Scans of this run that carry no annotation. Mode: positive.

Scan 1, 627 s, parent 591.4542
[589.437 ... 195, 589.379 ... 114, 447.277 ... 61, 445.278 ... 78, 389.247 ... 53, 321.232 ... 48, 318.170 ... 106, 308.194 ... 258, 307.359 ... 49, 307.186 ... 999, 305.171 ... 136, 215.191 ... 56, 147.081 ... 48, 121.067 ... 51]

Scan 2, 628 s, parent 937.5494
[937.548 ... 999, 935.634 ... 52, 935.531 ... 452, 934.666 ... 24, 881.482 ... 26, 767.413 ... 28, 526.163 ... 35, 525.159 ... 30, 514.393 ... 25, 513.400 ... 57, 470.095 ... 42, 413.033 ... 36, 145.052 ... 29, 133.082 ... 24]

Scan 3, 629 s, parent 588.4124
[586.437 ... 258, 585.452 ... 214, 563.369 ... 255, 505.331 ... 290, 447.293 ... 495, 389.255 ... 197, 387.238 ... 164, 317.167 ... 237, 307.188 ... 999, 249.187 ... 202, 233.173 ... 164, 175.132 ... 201, 117.093 ... 172, 111.079 ... 234]

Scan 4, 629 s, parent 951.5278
[951.531 ... 999, 949.641 ... 54, 949.562 ... 173, 948.739 ... 64, 948.655 ... 89, 873.583 ... 64, 621.430 ... 55, 506.334 ... 53, 349.266 ... 53, 323.258 ... 70, 305.246 ... 57, 157.123 ... 78, 137.105 ... 56, 123.043 ... 61]

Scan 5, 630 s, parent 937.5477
[937.549 ... 999, 935.660 ... 30, 935.532 ... 397, 933.718 ... 14, 933.648 ... 15, 767.414 ... 19, 525.156 ... 14, 513.386 ... 22, 470.098 ... 19, 469.097 ... 21, 414.041 ... 18, 413.040 ... 20, 396.030 ... 14, 395.023 ... 19]

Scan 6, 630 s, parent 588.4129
[586.444 ... 311, 585.476 ... 216, 564.381 ... 469, 563.373 ... 364, 506.340 ... 217, 505.337 ... 698, 447.289 ... 708, 389.253 ... 443, 307.186 ... 999, 249.181 ... 281, 244.165 ... 238, 233.178 ... 490, 186.123 ... 232, 117.092 ... 610]

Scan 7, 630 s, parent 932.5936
[841.492 ... 177, 711.356 ... 192, 655.298 ... 196, 581.230 ... 219, 526.162 ... 218, 525.158 ... 867, 523.146 ... 188, 470.102 ... 251, 469.101 ... 555, 467.088 ... 277, 413.034 ... 999, 411.028 ... 310, 395.024 ... 612, 393.008 ... 178]

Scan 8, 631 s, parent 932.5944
[841.493 ... 166, 711.362 ... 183, 655.298 ... 194, 581.218 ... 466, 526.174 ... 178, 525.160 ... 799, 523.140 ... 177, 469.096 ... 790, 467.075 ... 179, 413.032 ... 999, 411.023 ... 208, 396.024 ... 170, 395.023 ... 631, 393.010 ... 179]

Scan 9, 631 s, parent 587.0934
[585.450 ... 441, 563.378 ... 432, 520.405 ... 219, 505.327 ... 342, 447.289 ... 740, 445.274 ... 312, 317.171 ... 999, 313.195 ... 298, 291.214 ... 231, 275.167 ... 224, 233.174 ... 456, 175.132 ... 236, 157.121 ... 303, 117.089 ... 272]

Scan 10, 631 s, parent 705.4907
[705.496 ... 841, 703.514 ... 464, 702.496 ... 375, 702.447 ... 80, 701.486 ... 120, 517.389 ... 92, 419.235 ... 193, 418.232 ... 93, 365.135 ... 999, 312.296 ... 165, 311.297 ... 140, 310.285 ... 100, 309.277 ... 137, 283.260 ... 124]

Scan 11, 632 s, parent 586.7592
[584.465 ... 367, 584.441 ... 357, 583.455 ... 334, 563.369 ... 556, 505.336 ... 474, 447.289 ... 568, 438.278 ... 532, 409.266 ... 327, 389.247 ... 641, 318.176 ... 495, 317.172 ... 999, 233.175 ... 394, 175.132 ... 414, 117.090 ... 664]

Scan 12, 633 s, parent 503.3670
[503.362 ... 361, 501.401 ... 61, 501.367 ... 57, 337.104 ... 57, 272.173 ... 60, 268.301 ... 71, 249.143 ... 109, 244.138 ... 65, 219.136 ... 63, 219.097 ... 999, 193.066 ... 87, 149.052 ... 77, 143.082 ... 59, 89.058 ... 58]

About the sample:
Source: Homo sapiens
MS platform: maXis
Study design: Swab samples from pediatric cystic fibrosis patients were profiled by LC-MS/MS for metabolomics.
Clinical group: pediatric cystic fibrosis
Method: maXis LC-MS/MS
Title: Pediatric CF samples
